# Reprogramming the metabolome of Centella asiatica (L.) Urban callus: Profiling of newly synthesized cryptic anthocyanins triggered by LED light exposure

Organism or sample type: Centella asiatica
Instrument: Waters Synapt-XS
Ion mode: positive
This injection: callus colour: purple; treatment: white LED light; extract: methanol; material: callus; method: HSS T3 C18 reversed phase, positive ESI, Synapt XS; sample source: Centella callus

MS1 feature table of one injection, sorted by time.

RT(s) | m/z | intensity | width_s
479 | 364.219 | 1.8e2 | 2
480 | 490.237 | 3.0e2 | 2
480 | 324.137 | 4.2e2 | 2
480 | 224.148 | 4.0e2 | 13
480 | 171.166 | 3.2e2 | 1
480 | 194.133 | 2.4e2 | 5
480 | 461.181 | 3.5e2 | 2
480 | 504.215 | 1.8e2 | 2
480 | 465.216 | 1.8e2 | 2
480 | 425.145 | 3.5e2 | 2
481 | 346.167 | 2.0e2 | 3
481 | 440.249 | 2.8e2 | 3
482 | 415.157 | 2.0e2 | 3
482 | 247.189 | 3.9e2 | 8
482 | 461.204 | 2.7e2 | 2
482 | 181.149 | 3.2e2 | 3
482 | 227.159 | 3.2e2 | 2
482 | 194.136 | 2.7e2 | 6
483 | 404.213 | 2.2e2 | 3
484 | 224.150 | 3.2e2 | 4
484 | 354.316 | 2.9e2 | 1
484 | 174.144 | 2.1e2 | 5
484 | 508.174 | 3.6e2 | 2
484 | 280.122 | 3.3e2 | 9
484 | 171.114 | 2.2e2 | 6
484 | 187.142 | 3.0e2 | 9
484 | 483.194 | 2.1e2 | 2
486 | 403.158 | 5.8e2 | 3
486 | 309.229 | 2.0e2 | 1
486 | 398.204 | 2.5e2 | 5
486 | 194.132 | 2.4e2 | 4
487 | 318.120 | 4.0e2 | 2
487 | 401.175 | 1.8e2 | 3
487 | 459.240 | 1.9e2 | 4
487 | 312.179 | 2.8e2 | 2
488 | 224.150 | 4.5e2 | 5
488 | 312.184 | 1.9e2 | 3
488 | 227.158 | 2.1e2 | 2
488 | 448.222 | 2.9e2 | 3
488 | 309.234 | 2.4e2 | 6
489 | 200.007 | 4.4e2 | 17
489 | 453.177 | 4.0e2 | 3
489 | 238.125 | 3.3e2 | 2
489 | 158.974 | 2.3e2 | 4
489 | 187.147 | 3.0e2 | 2
489 | 403.205 | 2.6e2 | 2
490 | 381.204 | 2.6e2 | 2
490 | 191.011 | 2.5e2 | 12
490 | 310.153 | 2.2e2 | 2
490 | 411.165 | 5.3e2 | 3
490 | 403.188 | 3.2e2 | 5
490 | 461.203 | 3.0e2 | 3
490 | 409.150 | 2.4e2 | 3
490 | 403.194 | 3.5e2 | 2
491 | 215.140 | 2.9e2 | 3
491 | 158.110 | 1.8e2 | 1
491 | 305.149 | 4.7e2 | 3
491 | 249.084 | 3.9e2 | 3
491 | 249.079 | 3.9e2 | 2
491 | 290.114 | 3.4e2 | 3
491 | 479.146 | 1.8e2 | 2
491 | 386.150 | 4.4e2 | 3
491 | 174.145 | 3.2e2 | 5
491 | 181.147 | 2.2e2 | 2
491 | 227.158 | 1.8e2 | 3
491 | 518.174 | 1.8e2 | 2
492 | 301.100 | 4.8e2 | 2
492 | 354.311 | 2.9e2 | 2
492 | 480.207 | 2.8e2 | 3
492 | 485.154 | 5.6e2 | 2
492 | 480.200 | 2.6e2 | 2
492 | 361.123 | 2.3e2 | 3
492 | 301.166 | 2.8e2 | 6
492 | 395.127 | 2.0e2 | 4
492 | 436.138 | 1.9e2 | 3
493 | 308.115 | 2.9e2 | 2
493 | 457.175 | 2.8e2 | 2
493 | 431.179 | 2.3e2 | 3
493 | 430.169 | 3.0e2 | 3
493 | 461.185 | 2.4e2 | 3
493 | 247.192 | 2.8e2 | 3
494 | 461.166 | 3.0e2 | 2
494 | 455.277 | 2.2e2 | 1
494 | 199.196 | 2.1e2 | 2
494 | 451.165 | 2.0e2 | 1
495 | 371.259 | 3.7e2 | 2
495 | 199.200 | 1.8e2 | 5
496 | 759.276 | 2.6e2 | 2
496 | 475.202 | 2.3e2 | 3
496 | 334.204 | 2.3e2 | 2
496 | 309.232 | 1.9e2 | 3
496 | 443.191 | 3.3e2 | 2
496 | 506.216 | 2.2e2 | 1
497 | 443.183 | 3.6e2 | 2
497 | 308.115 | 2.5e2 | 2
497 | 438.239 | 2.0e2 | 3
498 | 200.007 | 4.2e2 | 11
498 | 191.010 | 2.5e2 | 7
499 | 403.197 | 4.9e2 | 3
499 | 404.190 | 1.8e2 | 3
499 | 445.204 | 4.8e2 | 3
499 | 405.209 | 3.0e2 | 3
499 | 170.132 | 4.0e2 | 2
499 | 480.217 | 3.0e2 | 3
499 | 188.146 | 3.0e2 | 3
499 | 174.142 | 2.2e2 | 7
499 | 396.222 | 3.4e2 | 2
500 | 401.179 | 3.7e2 | 2
500 | 227.159 | 3.3e2 | 3
500 | 209.148 | 3.3e2 | 2
500 | 194.138 | 2.3e2 | 5
501 | 229.163 | 2.2e2 | 4
501 | 251.093 | 5.4e2 | 2
501 | 439.256 | 2.3e2 | 4
501 | 506.210 | 2.2e2 | 3
502 | 280.122 | 3.6e2 | 23
502 | 174.145 | 1.9e2 | 4
502 | 381.208 | 3.4e2 | 3
502 | 426.239 | 2.9e2 | 3
502 | 289.183 | 1.9e2 | 2
503 | 187.144 | 2.4e2 | 2
503 | 165.106 | 2.1e2 | 1
504 | 484.228 | 2.3e2 | 2
504 | 279.194 | 3.8e2 | 1
504 | 354.315 | 3.0e2 | 11
505 | 390.237 | 3.1e2 | 3
505 | 191.012 | 2.5e2 | 3
505 | 484.235 | 1.9e2 | 2
505 | 457.222 | 5.0e2 | 3
505 | 209.147 | 3.8e2 | 2
505 | 194.136 | 3.0e2 | 18
505 | 426.176 | 3.0e2 | 2
506 | 301.164 | 2.0e2 | 4
506 | 389.169 | 1.9e2 | 1
506 | 191.008 | 2.3e2 | 2
507 | 171.164 | 4.5e2 | 14
507 | 187.144 | 2.9e2 | 3
507 | 437.249 | 4.6e2 | 3
507 | 199.198 | 2.1e2 | 8
507 | 437.241 | 4.7e2 | 3
508 | 460.222 | 2.3e2 | 2
508 | 194.133 | 2.0e2 | 2
508 | 229.161 | 1.9e2 | 8
508 | 353.194 | 2.2e2 | 3
509 | 251.092 | 5.1e2 | 3
509 | 416.172 | 3.4e2 | 1
509 | 387.160 | 2.3e2 | 3
509 | 447.220 | 2.7e2 | 4
509 | 435.156 | 2.3e2 | 2
509 | 416.189 | 2.5e2 | 3
509 | 187.144 | 2.3e2 | 3
509 | 187.141 | 2.2e2 | 3
509 | 231.068 | 1.9e2 | 2
510 | 224.148 | 4.2e2 | 4
510 | 299.140 | 2.3e2 | 3
510 | 299.135 | 1.8e2 | 2
510 | 338.239 | 2.0e2 | 3
510 | 445.213 | 2.1e2 | 6
510 | 309.232 | 3.2e2 | 6
510 | 425.240 | 2.4e2 | 5
510 | 399.160 | 1.8e2 | 2
511 | 522.260 | 1.9e2 | 2
511 | 499.160 | 4.2e2 | 3
512 | 443.200 | 3.2e2 | 3
512 | 943.389 | 2.8e2 | 2
512 | 360.224 | 4.0e2 | 2
512 | 181.103 | 3.7e2 | 2
512 | 191.010 | 2.8e2 | 10
512 | 522.274 | 2.6e2 | 2
512 | 443.191 | 3.1e2 | 5
512 | 243.136 | 2.1e2 | 2
513 | 224.155 | 2.4e2 | 2
513 | 194.133 | 2.0e2 | 6
513 | 224.145 | 2.7e2 | 2
513 | 187.142 | 2.6e2 | 4
514 | 395.169 | 4.2e2 | 3
514 | 469.154 | 2.4e2 | 3
514 | 165.106 | 5.3e2 | 2
514 | 174.144 | 2.6e2 | 18
514 | 439.252 | 2.5e2 | 3
514 | 492.254 | 1.8e2 | 2
514 | 469.161 | 2.0e2 | 2
514 | 414.180 | 1.8e2 | 1
515 | 369.128 | 3.6e2 | 1
515 | 404.181 | 5.8e2 | 1
515 | 455.153 | 5.3e2 | 2
515 | 200.007 | 3.9e2 | 19
515 | 224.146 | 3.4e2 | 2
515 | 566.236 | 2.9e2 | 2
515 | 369.135 | 2.6e2 | 3
515 | 566.248 | 2.1e2 | 2
515 | 477.149 | 1.8e2 | 3
515 | 571.190 | 2.8e2 | 2
516 | 455.161 | 5.6e2 | 2
516 | 437.147 | 4.2e2 | 2
516 | 177.069 | 3.6e2 | 3
516 | 477.137 | 2.5e2 | 2
516 | 194.139 | 2.0e2 | 2
516 | 177.075 | 3.3e2 | 2
516 | 404.184 | 3.5e2 | 1
